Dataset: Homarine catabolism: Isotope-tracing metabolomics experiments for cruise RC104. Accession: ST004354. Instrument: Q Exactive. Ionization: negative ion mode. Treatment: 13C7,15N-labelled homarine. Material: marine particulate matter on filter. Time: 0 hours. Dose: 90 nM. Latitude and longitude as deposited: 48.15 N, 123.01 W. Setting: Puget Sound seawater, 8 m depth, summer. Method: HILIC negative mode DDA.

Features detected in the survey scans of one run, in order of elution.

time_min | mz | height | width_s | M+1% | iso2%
3.90 | 143.081 | 3.6e4 | 22 | - | -
3.92 | 160.971 | 1.6e4 | 27 | - | -
3.92 | 235.953 | 1.2e4 | 29 | - | -
3.92 | 76.990 | 1.2e4 | 9 | - | -
3.92 | 138.055 | 1.2e4 | 14 | - | -
3.94 | 61.115 | 6.8e4 | 10 | - | -
3.94 | 145.051 | 4.8e4 | 7 | - | -
3.94 | 159.067 | 1.2e4 | 8 | - | -
3.96 | 61.017 | 7.2e4 | 10 | - | -
3.96 | 118.040 | 3.1e4 | 10 | - | -
3.96 | 121.028 | 2.8e4 | 12 | - | -
3.98 | 289.093 | 1.4e4 | 31 | - | -
4.00 | 61.115 | 5.5e4 | 6 | - | -
4.00 | 61.036 | 4.0e4 | 13 | - | -
4.00 | 80.915 | 3.5e4 | 99 | - | -
4.00 | 61.004 | 1.9e4 | 16 | - | -
4.00 | 61.003 | 1.6e4 | 49 | - | -
4.00 | 125.071 | 1.3e4 | 16 | - | -
4.00 | 215.099 | 1.3e4 | 12 | - | -
4.00 | 212.362 | 1.2e4 | 43 | - | -
4.00 | 123.019 | 1.2e4 | 9 | - | -
4.00 | 236.105 | 1.2e4 | 9 | - | -
4.02 | 143.070 | 4.0e4 | 42 | - | -
4.02 | 474.285 | 1.5e4 | 58 | - | -
4.04 | 122.023 | 8.5e4 | 25 | - | -
4.04 | 111.019 | 3.5e4 | 21 | - | -
4.04 | 294.179 | 1.2e4 | 24 | - | -
4.07 | 236.124 | 1.7e4 | 42 | - | -
4.07 | 61.002 | 1.6e4 | 50 | - | -
4.07 | 74.023 | 1.5e4 | 83 | - | -
4.07 | 159.029 | 1.2e4 | 29 | - | -
4.09 | 61.018 | 2.8e4 | 8 | - | -
4.09 | 61.025 | 1.3e4 | 12 | - | -
4.11 | 194.905 | 5.6e4 | 41 | - | -
4.11 | 211.278 | 4.3e4 | 5 | - | -
4.11 | 110.035 | 3.4e4 | 12 | - | -
4.11 | 93.044 | 1.5e4 | 32 | - | -
4.11 | 117.091 | 1.3e4 | 23 | - | -
4.13 | 145.051 | 7.5e4 | 9 | - | -
4.13 | 92.024 | 7.3e4 | 9 | - | -
4.13 | 120.055 | 6.8e4 | 9 | - | -
4.13 | 130.040 | 4.9e4 | 8 | - | -
4.13 | 150.066 | 4.7e4 | 8 | - | -
4.13 | 107.024 | 3.9e4 | 6 | - | -
4.13 | 138.066 | 3.5e4 | 17 | - | -
4.13 | 147.066 | 3.5e4 | 10 | - | -
4.13 | 133.051 | 3.3e4 | 17 | - | -
4.13 | 97.039 | 2.9e4 | 6 | - | -
4.13 | 108.019 | 2.1e4 | 16 | - | -
4.13 | 76.987 | 2.0e4 | 20 | - | -
4.13 | 135.066 | 1.9e4 | 16 | - | -
4.13 | 175.062 | 1.7e4 | 13 | - | -
4.13 | 162.066 | 1.6e4 | 15 | - | -
4.13 | 169.928 | 1.5e4 | 46 | - | -
4.13 | 115.050 | 1.1e4 | 16 | - | -
4.13 | 101.034 | 1.1e4 | 70 | - | -
4.15 | 217.119 | 2.7e4 | 45 | - | -
4.18 | 212.133 | 2.7e4 | 8 | - | -
4.18 | 178.026 | 1.6e4 | 17 | - | -
4.18 | 258.146 | 1.6e4 | 33 | - | -
4.18 | 158.955 | 1.6e4 | 55 | - | -
4.20 | 61.017 | 6.3e4 | 16 | - | -
4.20 | 188.092 | 1.4e4 | 62 | - | -
4.20 | 138.909 | 1.2e4 | 34 | - | -
4.22 | 265.157 | 1.6e4 | 146 | - | -
4.22 | 212.238 | 1.4e4 | 11 | - | -
4.24 | 61.036 | 1.8e4 | 24 | - | -
4.24 | 134.893 | 1.5e4 | 41 | - | -
4.27 | 141.000 | 7.4e4 | 41 | - | -
4.27 | 297.153 | 1.6e4 | 38 | - | -
4.29 | 211.279 | 4.1e4 | 15 | - | -
4.29 | 103.039 | 1.7e4 | 30 | - | -
4.31 | 162.066 | 1.3e4 | 9 | - | -
4.35 | 74.992 | 5.6e4 | 58 | - | -
4.35 | 121.051 | 3.6e4 | 12 | - | -
4.35 | 154.946 | 1.8e4 | 12 | - | -
4.35 | 177.077 | 1.8e4 | 28 | - | -
4.35 | 159.066 | 1.7e4 | 20 | - | -
4.35 | 121.039 | 1.7e4 | 21 | - | -
4.35 | 146.071 | 1.5e4 | 24 | - | -
4.35 | 149.045 | 1.3e4 | 9 | - | -
4.35 | 61.020 | 1.2e4 | 13 | - | -
4.40 | 87.007 | 6.9e4 | 27 | - | -
4.40 | 212.236 | 3.1e4 | 16 | - | -
4.40 | 107.933 | 1.7e4 | 62 | - | -
4.40 | 212.026 | 1.6e4 | 60 | - | -
4.42 | 138.940 | 1.3e4 | 115 | - | -
4.42 | 147.019 | 1.1e4 | 13 | - | -
4.44 | 212.133 | 2.4e4 | 5 | - | -
4.46 | 61.017 | 6.6e4 | 4 | - | -
4.46 | 121.028 | 2.9e4 | 33 | - | -
4.46 | 215.099 | 1.9e4 | 41 | - | -
4.46 | 211.066 | 1.4e4 | 41 | - | -
4.49 | 63.991 | 1.2e4 | 13 | - | -
4.51 | 98.932 | 1.3e4 | 16 | - | -
4.53 | 61.115 | 8.0e4 | 12 | - | -
4.53 | 211.278 | 4.6e4 | 8 | - | -
4.53 | 212.874 | 4.5e4 | 16 | - | -
4.53 | 152.038 | 2.9e4 | 22 | - | -
4.53 | 292.192 | 2.4e4 | 91 | - | -
4.53 | 212.362 | 1.3e4 | 16 | - | -
4.55 | 134.071 | 1.3e4 | 17 | - | -
4.58 | 145.051 | 4.7e4 | 9 | - | -
4.58 | 250.036 | 1.4e4 | 87 | - | -
4.58 | 169.928 | 1.2e4 | 9 | - | -
4.64 | 131.035 | 2.6e4 | 14 | - | -
4.64 | 144.056 | 2.0e4 | 19 | - | -
4.64 | 235.953 | 1.7e4 | 21 | - | -
4.66 | 136.050 | 4.2e4 | 13 | - | -
4.66 | 120.055 | 4.2e4 | 16 | - | -
4.66 | 117.927 | 3.9e4 | 25 | - | -
4.66 | 133.051 | 3.1e4 | 5 | - | -
4.66 | 173.082 | 1.5e4 | 25 | - | -
4.66 | 123.019 | 1.4e4 | 26 | - | -
4.66 | 90.008 | 1.2e4 | 10 | - | -
4.68 | 157.051 | 2.4e4 | 24 | - | -
4.68 | 101.023 | 1.4e4 | 61 | - | -
4.68 | 147.019 | 1.2e4 | 16 | - | -
4.71 | 121.028 | 2.7e4 | 11 | - | -
4.71 | 211.786 | 1.3e4 | 14 | - | -
4.71 | 212.124 | 1.3e4 | 13 | - | -
4.73 | 170.996 | 1.2e4 | 22 | - | -
4.75 | 194.905 | 4.6e4 | 21 | - | -
4.75 | 108.995 | 1.5e4 | 27 | - | -
4.75 | 212.876 | 1.2e4 | 20 | - | -
4.77 | 131.035 | 2.4e4 | 8 | - | -
4.80 | 172.957 | 4.7e4 | 103 | - | -
4.80 | 98.965 | 2.2e4 | 98 | - | -
4.80 | 272.018 | 2.2e4 | 21 | - | -
4.80 | 250.036 | 1.4e4 | 16 | - | -
4.80 | 132.867 | 1.1e4 | 7 | - | -
4.82 | 143.107 | 5.1e4 | 218 | - | -
4.82 | 212.131 | 3.4e4 | 44 | - | -
4.82 | 125.898 | 1.5e4 | 13 | - | -
4.82 | 160.953 | 1.5e4 | 30 | - | -
4.82 | 133.040 | 1.2e4 | 25 | - | -
4.84 | 61.115 | 8.1e4 | 12 | - | -
4.84 | 211.279 | 4.3e4 | 13 | - | -
4.84 | 123.901 | 3.5e4 | 55 | - | -
4.88 | 117.018 | 1.5e4 | 23 | - | -
4.88 | 198.078 | 1.4e4 | 12 | - | -
4.88 | 334.896 | 1.2e4 | 12 | - | -
4.91 | 141.000 | 7.3e4 | 16 | - | -
4.91 | 61.017 | 6.0e4 | 4 | - | -
4.91 | 133.051 | 3.9e4 | 13 | - | -
4.93 | 145.051 | 7.8e4 | 7 | - | -
4.93 | 65.013 | 5.3e4 | 11 | - | -
4.93 | 148.050 | 5.2e4 | 5 | - | -
4.93 | 110.035 | 4.7e4 | 5 | - | -
4.93 | 121.051 | 4.2e4 | 21 | - | -
4.93 | 131.035 | 3.9e4 | 8 | - | -
4.93 | 96.055 | 3.2e4 | 7 | - | -
4.93 | 186.078 | 3.2e4 | 11 | - | -
4.93 | 162.066 | 2.4e4 | 25 | - | -
4.93 | 76.987 | 2.3e4 | 23 | - | -
4.93 | 135.066 | 2.0e4 | 17 | - | -
4.93 | 108.019 | 1.9e4 | 11 | - | -
4.93 | 119.060 | 1.6e4 | 14 | - | -
4.93 | 257.150 | 1.5e4 | 11 | - | -
4.93 | 173.082 | 1.2e4 | 13 | - | -
5.00 | 207.066 | 4.3e4 | 66 | - | -
5.02 | 61.017 | 8.2e4 | 8 | - | -
5.02 | 61.036 | 4.3e4 | 47 | - | -
5.02 | 171.067 | 2.4e4 | 22 | - | -
5.02 | 212.361 | 1.1e4 | 26 | - | -
5.04 | 134.893 | 1.7e4 | 35 | - | -
5.04 | 211.882 | 1.7e4 | 16 | - | -
5.06 | 129.018 | 3.5e4 | 16 | - | -
5.09 | 61.115 | 7.5e4 | 8 | - | -
5.09 | 141.000 | 7.3e4 | 26 | - | -
5.09 | 355.187 | 1.5e4 | 24 | - | -
5.11 | 189.040 | 2.3e4 | 51 | - | -
5.11 | 167.952 | 1.9e4 | 40 | - | -
5.13 | 135.043 | 1.6e4 | 20 | - | -
5.13 | 61.002 | 1.4e4 | 42 | - | -
5.15 | 93.000 | 6.6e4 | 20 | - | -
5.15 | 212.017 | 3.7e4 | 36 | - | -
5.15 | 147.066 | 2.8e4 | 20 | - | -
5.15 | 61.002 | 2.1e4 | 56 | - | -
5.15 | 144.056 | 1.9e4 | 36 | - | -
5.15 | 146.071 | 1.9e4 | 55 | - | -
5.15 | 175.062 | 1.7e4 | 43 | - | -
5.15 | 273.076 | 1.7e4 | 24 | - | -
5.15 | 316.921 | 1.4e4 | 16 | - | -
5.15 | 143.070 | 1.4e4 | 9 | - | -
5.18 | 63.991 | 6.1e4 | 43 | - | -
5.18 | 197.042 | 5.6e4 | 23 | - | -
5.18 | 161.913 | 2.1e4 | 34 | - | -
5.18 | 231.943 | 1.9e4 | 28 | - | -
5.18 | 186.958 | 1.8e4 | 27 | - | -
5.23 | 61.019 | 3.6e4 | 8 | - | -
5.23 | 243.899 | 2.1e4 | 12 | - | -
5.23 | 61.026 | 2.0e4 | 17 | - | -
5.23 | 211.786 | 1.5e4 | 28 | - | -
5.23 | 188.904 | 1.2e4 | 35 | - | -
5.24 | 215.837 | 1.5e4 | 42 | - | -
5.24 | 101.023 | 1.3e4 | 21 | - | -
5.24 | 339.199 | 1.2e4 | 9 | - | -
5.24 | 258.146 | 1.2e4 | 10 | - | -
5.26 | 74.992 | 5.0e4 | 24 | - | -
5.26 | 131.035 | 3.8e4 | 21 | - | -
5.26 | 133.051 | 2.2e4 | 6 | - | -
5.26 | 252.930 | 2.0e4 | 42 | - | -
5.26 | 177.077 | 1.4e4 | 49 | - | -
5.26 | 189.077 | 1.4e4 | 15 | - | -
5.28 | 125.899 | 1.7e4 | 13 | - | -
5.30 | 61.017 | 8.5e4 | 8 | - | -
5.30 | 207.944 | 2.8e4 | 54 | - | -
5.30 | 62.984 | 2.6e4 | 31 | - | -
5.30 | 61.004 | 1.2e4 | 17 | - | -
5.30 | 158.955 | 1.2e4 | 8 | - | -
5.33 | 212.236 | 2.4e4 | 16 | - | -
5.35 | 61.036 | 2.3e4 | 38 | - | -
5.35 | 236.124 | 1.5e4 | 26 | - | -
5.35 | 292.923 | 1.3e4 | 7 | - | -
5.38 | 150.066 | 4.3e4 | 7 | - | -
5.38 | 206.162 | 3.2e4 | 38 | - | -
5.38 | 212.026 | 1.7e4 | 42 | 60 | -
5.40 | 61.007 | 1.3e4 | 7 | - | -
5.42 | 61.026 | 1.4e4 | 14 | - | -
5.44 | 101.980 | 3.1e4 | 68 | - | -
5.44 | 337.330 | 1.6e4 | 43 | - | -
5.44 | 211.066 | 1.5e4 | 27 | - | -
5.47 | 121.028 | 2.8e4 | 85 | - | -
5.47 | 156.942 | 1.2e4 | 15 | - | -
5.49 | 61.115 | 7.9e4 | 20 | - | -
5.51 | 211.912 | 3.8e4 | 8 | - | -
5.51 | 235.953 | 2.2e4 | 55 | - | -
5.51 | 251.031 | 1.4e4 | 12 | - | -
5.51 | 212.876 | 1.4e4 | 23 | - | -
5.51 | 138.940 | 1.2e4 | 37 | - | -
5.54 | 211.279 | 4.7e4 | 11 | - | -
5.54 | 76.990 | 1.1e4 | 26 | - | -
5.56 | 120.055 | 6.9e4 | 19 | - | -
5.56 | 212.874 | 4.7e4 | 11 | - | -
5.56 | 171.067 | 3.9e4 | 9 | - | -
5.56 | 148.051 | 3.7e4 | 8 | - | -
5.56 | 122.035 | 3.7e4 | 11 | - | -
5.56 | 138.066 | 2.9e4 | 18 | - | -
5.56 | 61.036 | 2.7e4 | 16 | - | -
5.56 | 125.034 | 2.1e4 | 7 | - | -
5.56 | 175.062 | 1.5e4 | 26 | - | -
5.58 | 145.051 | 6.0e4 | 10 | - | -
5.58 | 133.051 | 5.3e4 | 5 | - | -
5.58 | 118.040 | 4.3e4 | 23 | - | -
5.58 | 131.035 | 4.1e4 | 11 | - | -
5.58 | 124.050 | 4.0e4 | 29 | - | -
5.58 | 163.062 | 3.7e4 | 26 | - | -
5.58 | 121.051 | 3.6e4 | 8 | - | -
5.58 | 186.078 | 2.7e4 | 13 | - | -
5.58 | 96.055 | 2.6e4 | 8 | - | -
5.58 | 116.024 | 1.6e4 | 16 | - | -
5.58 | 189.077 | 1.5e4 | 22 | - | -
5.58 | 135.055 | 1.2e4 | 9 | - | -
5.60 | 88.039 | 4.5e4 | 83 | - | -
5.60 | 212.133 | 3.2e4 | 14 | - | -
5.60 | 257.150 | 1.7e4 | 33 | - | -
5.60 | 273.917 | 1.3e4 | 71 | - | -
5.62 | 103.998 | 1.3e4 | 24 | - | -
5.64 | 133.051 | 2.7e4 | 5 | - | -
5.67 | 74.992 | 4.9e4 | 23 | - | -
5.67 | 157.051 | 2.9e4 | 29 | - | -
5.67 | 164.034 | 1.6e4 | 62 | - | -
5.71 | 111.055 | 4.8e4 | 27 | - | -
5.71 | 127.050 | 1.4e4 | 16 | - | -
5.71 | 277.144 | 1.4e4 | 8 | - | -
5.71 | 297.153 | 1.3e4 | 35 | - | -
5.74 | 82.028 | 7.2e4 | 14 | - | -
5.74 | 133.051 | 4.5e4 | 11 | - | -
5.74 | 150.066 | 4.3e4 | 18 | - | -
5.74 | 108.055 | 2.5e4 | 33 | - | -
5.74 | 149.046 | 1.7e4 | 40 | - | -
5.74 | 121.039 | 1.6e4 | 40 | - | -
5.74 | 98.035 | 1.2e4 | 36 | - | -
5.78 | 65.013 | 5.8e4 | 27 | - | -
5.78 | 74.023 | 1.2e4 | 34 | - | -
5.83 | 152.038 | 4.4e4 | 24 | - | -
5.83 | 173.082 | 1.8e4 | 27 | - | -
5.83 | 93.972 | 1.6e4 | 19 | - | -
5.83 | 236.124 | 1.6e4 | 76 | - | -
5.83 | 135.066 | 1.4e4 | 20 | - | -
5.83 | 107.037 | 1.1e4 | 12 | - | -
5.85 | 265.157 | 1.7e4 | 91 | - | -
5.85 | 61.003 | 1.3e4 | 17 | - | -
5.87 | 68.013 | 4.1e4 | 18 | - | -
5.87 | 212.018 | 4.0e4 | 42 | - | -
5.87 | 95.024 | 3.8e4 | 26 | - | -
5.87 | 159.067 | 3.3e4 | 37 | - | -
5.87 | 212.025 | 2.3e4 | 24 | - | -
5.87 | 123.019 | 1.6e4 | 47 | - | -
5.87 | 101.034 | 1.4e4 | 85 | - | -
5.87 | 92.032 | 1.2e4 | 12 | - | -
5.89 | 76.987 | 2.3e4 | 30 | - | -
5.89 | 355.187 | 1.7e4 | 60 | - | -
5.89 | 214.038 | 1.4e4 | 11 | - | -
5.89 | 156.942 | 1.2e4 | 22 | - | -
5.92 | 132.019 | 1.3e4 | 30 | - | -
5.96 | 132.867 | 1.2e4 | 24 | - | -
5.99 | 212.131 | 4.0e4 | 36 | - | -
6.01 | 61.036 | 3.7e4 | 19 | - | -
6.01 | 171.102 | 1.7e4 | 70 | - | -
6.01 | 212.361 | 1.3e4 | 12 | - | -
6.01 | 94.029 | 1.2e4 | 40 | - | -
6.03 | 96.976 | 7.0e4 | 12 | - | -
6.03 | 294.179 | 1.4e4 | 56 | - | -
6.05 | 91.039 | 4.4e4 | 22 | - | -
6.05 | 215.082 | 1.9e4 | 42 | - | -
6.07 | 117.091 | 1.5e4 | 44 | - | -
6.11 | 82.028 | 6.8e4 | 11 | - | -
6.11 | 134.035 | 5.0e4 | 9 | - | -
6.11 | 150.066 | 4.2e4 | 15 | - | -
6.11 | 66.008 | 2.6e4 | 8 | - | -
6.11 | 108.019 | 2.5e4 | 27 | - | -
6.11 | 157.051 | 2.1e4 | 5 | - | -
6.11 | 144.056 | 1.3e4 | 24 | - | -
6.14 | 281.997 | 1.4e4 | 28 | - | -
6.14 | 61.009 | 1.2e4 | 11 | - | -
6.16 | 172.006 | 6.9e4 | 22 | - | -
6.18 | 212.025 | 1.8e4 | 57 | - | -
6.21 | 211.912 | 4.4e4 | 20 | - | -
6.23 | 243.062 | 7.5e4 | 29 | - | -
6.23 | 145.051 | 6.6e4 | 7 | - | -
6.23 | 147.066 | 3.5e4 | 44 | - | -
6.23 | 216.025 | 2.2e4 | 31 | - | -
6.23 | 165.077 | 1.1e4 | 17 | - | -
6.25 | 306.058 | 7.8e4 | 26 | - | -
6.29 | 212.133 | 3.4e4 | 23 | - | -
6.29 | 121.028 | 2.2e4 | 18 | - | -
6.29 | 79.956 | 2.1e4 | 25 | - | -
6.31 | 134.972 | 2.1e4 | 27 | - | -
6.31 | 179.957 | 2.1e4 | 24 | - | -
6.31 | 95.984 | 1.1e4 | 36 | - | -
6.34 | 61.998 | 2.6e4 | 25 | - | -
6.34 | 125.899 | 2.5e4 | 11 | - | -
6.34 | 165.074 | 1.8e4 | 30 | - | -
6.34 | 265.044 | 1.4e4 | 13 | - | -
6.34 | 160.014 | 1.3e4 | 43 | - | -
6.34 | 244.905 | 1.2e4 | 9 | - | -
6.36 | 61.115 | 7.8e4 | 9 | - | -
6.36 | 212.874 | 4.5e4 | 26 | - | -
6.36 | 211.279 | 4.4e4 | 18 | - | -
6.36 | 135.035 | 1.4e4 | 32 | - | -
6.36 | 184.007 | 1.3e4 | 13 | - | -
6.38 | 157.011 | 1.3e4 | 24 | - | -
6.38 | 339.050 | 1.2e4 | 9 | - | -
6.41 | 61.036 | 2.8e4 | 25 | - | -
6.41 | 103.919 | 1.3e4 | 20 | - | -
6.43 | 172.121 | 2.2e4 | 22 | - | -
6.45 | 61.002 | 1.6e4 | 13 | - | -
6.45 | 160.953 | 1.5e4 | 46 | - | -
6.47 | 198.954 | 1.3e4 | 10 | - | -
6.49 | 188.092 | 1.9e4 | 45 | - | -
6.52 | 135.066 | 1.7e4 | 13 | - | -
6.54 | 244.905 | 1.5e4 | 52 | - | -
6.54 | 177.077 | 1.5e4 | 23 | - | -
6.56 | 211.786 | 1.5e4 | 12 | - | -
6.56 | 207.944 | 1.4e4 | 7 | - | -
6.56 | 164.034 | 1.1e4 | 8 | - | -
6.58 | 61.036 | 3.7e4 | 21 | - | -
6.58 | 171.102 | 1.6e4 | 25 | - | -
6.58 | 112.984 | 1.4e4 | 79 | - | -
6.61 | 130.040 | 6.0e4 | 16 | - | -
6.61 | 134.035 | 4.9e4 | 16 | - | -
6.61 | 131.035 | 4.3e4 | 5 | - | -
6.61 | 118.040 | 4.2e4 | 21 | - | -
6.61 | 148.050 | 3.9e4 | 11 | - | -
6.61 | 121.051 | 3.8e4 | 12 | - | -
6.61 | 163.061 | 3.2e4 | 16 | - | -
6.61 | 90.026 | 2.8e4 | 14 | - | -
6.61 | 135.030 | 2.1e4 | 8 | - | -
6.61 | 103.998 | 1.5e4 | 54 | - | -
6.61 | 149.060 | 1.4e4 | 99 | - | -
6.65 | 194.905 | 2.6e4 | 40 | - | -
6.69 | 172.957 | 4.9e4 | 137 | - | -
6.69 | 140.985 | 2.9e4 | 18 | - | -
6.69 | 212.238 | 2.0e4 | 14 | - | -
6.69 | 294.903 | 1.8e4 | 53 | - | -
6.69 | 61.004 | 1.5e4 | 12 | - | -
6.71 | 133.051 | 5.3e4 | 5 | - | -
6.71 | 171.067 | 4.6e4 | 8 | - | -
6.71 | 150.066 | 4.1e4 | 17 | - | -
6.71 | 95.024 | 3.5e4 | 21 | - | -
6.71 | 159.066 | 3.0e4 | 5 | - | -
6.71 | 175.062 | 2.1e4 | 22 | - | -
6.71 | 96.934 | 2.1e4 | 9 | - | -
6.71 | 74.023 | 2.0e4 | 21 | - | -
6.71 | 121.039 | 1.9e4 | 20 | - | -
6.71 | 162.066 | 1.9e4 | 27 | - | -
6.71 | 127.050 | 1.6e4 | 14 | - | -
6.76 | 133.031 | 2.9e4 | 148 | - | -
6.76 | 212.122 | 2.0e4 | 48 | - | -
6.76 | 61.026 | 1.8e4 | 24 | - | -
6.76 | 115.006 | 1.6e4 | 10 | - | -
6.78 | 168.049 | 2.9e4 | 75 | - | -
6.78 | 134.864 | 1.2e4 | 19 | - | -
6.80 | 61.115 | 8.3e4 | 8 | - | -
6.80 | 228.931 | 4.8e4 | 63 | - | -
6.80 | 61.036 | 3.0e4 | 17 | - | -
6.80 | 61.007 | 1.2e4 | 20 | - | -
6.84 | 162.959 | 7.9e4 | 75 | - | -
